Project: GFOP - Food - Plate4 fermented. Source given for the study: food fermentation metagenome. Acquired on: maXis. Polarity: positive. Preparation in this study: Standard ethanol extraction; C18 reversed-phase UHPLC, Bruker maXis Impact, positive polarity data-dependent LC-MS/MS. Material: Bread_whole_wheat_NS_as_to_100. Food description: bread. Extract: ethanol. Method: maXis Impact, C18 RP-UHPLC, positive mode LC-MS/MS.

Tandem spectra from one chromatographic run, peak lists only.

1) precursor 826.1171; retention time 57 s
mass/charge = 188.070 189.073 205.096 622.028 623.032
RA = 0.230 0.031 0.163 1.000 0.161

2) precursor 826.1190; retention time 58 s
mass/charge = 188.071 203.050 205.096 206.101 622.028 623.035
RA = 0.254 0.033 0.142 0.030 1.000 0.145

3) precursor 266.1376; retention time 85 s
mass/charge = 107.049 131.001 135.044 145.024 163.038 164.042 207.066 208.069
RA = 0.051 0.088 0.251 0.078 0.769 0.077 1.000 0.136

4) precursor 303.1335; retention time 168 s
mass/charge = 195.092 196.095 207.087 208.098 224.093 285.126 286.128 303.136
RA = 1.000 0.120 0.125 0.053 0.084 0.402 0.071 0.089

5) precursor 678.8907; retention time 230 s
mass/charge = 175.076 198.121 226.085 226.116 243.109 268.080 323.136 339.204 340.162 341.167 356.230 388.749 445.279 450.209 467.261 523.373 551.366 552.375
RA = 0.090 0.085 0.099 0.215 0.175 0.066 0.120 0.110 1.000 0.147 0.067 0.132 0.085 0.077 0.071 0.187 0.400 0.202

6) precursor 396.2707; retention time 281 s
mass/charge = 361.277 396.271
RA = 0.052 1.000

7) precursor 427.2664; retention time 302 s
mass/charge = 367.182 425.253 427.267
RA = 0.041 0.128 1.000

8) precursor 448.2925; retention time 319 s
mass/charge = 136.061 137.052 430.282 448.291
RA = 1.000 0.049 0.036 0.251

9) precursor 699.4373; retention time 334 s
mass/charge = 247.084 353.228 369.195 370.197 375.210 387.207 388.207 389.211 699.433
RA = 0.032 0.030 0.203 0.086 0.039 1.000 0.206 0.036 0.108

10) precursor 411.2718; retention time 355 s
mass/charge = 366.299 409.252 411.272
RA = 0.298 0.113 1.000

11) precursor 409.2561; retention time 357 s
mass/charge = 333.172 409.255
RA = 0.053 1.000

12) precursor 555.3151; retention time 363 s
mass/charge = 351.191 409.142 443.122 499.247 553.300 555.314
RA = 0.049 0.057 0.047 0.050 0.747 1.000

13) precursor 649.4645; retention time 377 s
mass/charge = 335.219 336.222 337.235 338.238
RA = 0.714 0.156 1.000 0.193

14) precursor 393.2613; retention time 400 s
mass/charge = 276.088 333.175 335.218 351.182 357.202 369.191 370.200 391.249 393.261
RA = 0.026 0.021 0.027 0.040 0.058 0.117 0.025 0.021 1.000

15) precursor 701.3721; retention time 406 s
mass/charge = 335.214 357.204 391.169 391.246 392.244 473.203 701.373
RA = 0.066 0.094 0.054 0.262 0.070 0.082 1.000

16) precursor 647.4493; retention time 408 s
mass/charge = 104.109 335.219 336.223 337.110 337.225 369.196 387.207 455.188 473.195
RA = 0.052 1.000 0.309 0.090 0.087 0.122 0.048 0.081 0.055

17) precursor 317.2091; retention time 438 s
mass/charge = 149.060 317.209
RA = 0.031 1.000

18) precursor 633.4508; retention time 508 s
mass/charge = 353.266 633.456
RA = 0.064 1.000

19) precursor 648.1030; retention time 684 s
mass/charge = 647.429 647.753 648.104 648.441 648.563
RA = 0.204 0.230 1.000 0.763 0.050

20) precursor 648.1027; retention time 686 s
mass/charge = 452.279 648.105
RA = 0.044 1.000

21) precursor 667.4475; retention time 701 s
mass/charge = 533.330 652.092 667.450
RA = 0.039 0.036 1.000

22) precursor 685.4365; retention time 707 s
mass/charge = 685.343 685.436
RA = 0.031 1.000

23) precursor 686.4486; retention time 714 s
mass/charge = 135.001 394.247 671.444 686.450
RA = 0.046 0.078 0.042 1.000

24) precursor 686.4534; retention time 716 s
mass/charge = 135.004 591.376 670.781 671.127 683.467 686.450
RA = 0.050 0.064 0.114 0.056 0.060 1.000

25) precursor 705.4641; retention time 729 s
mass/charge = 87.047 423.269 690.464 690.804 705.465
RA = 0.098 0.137 0.155 0.106 1.000
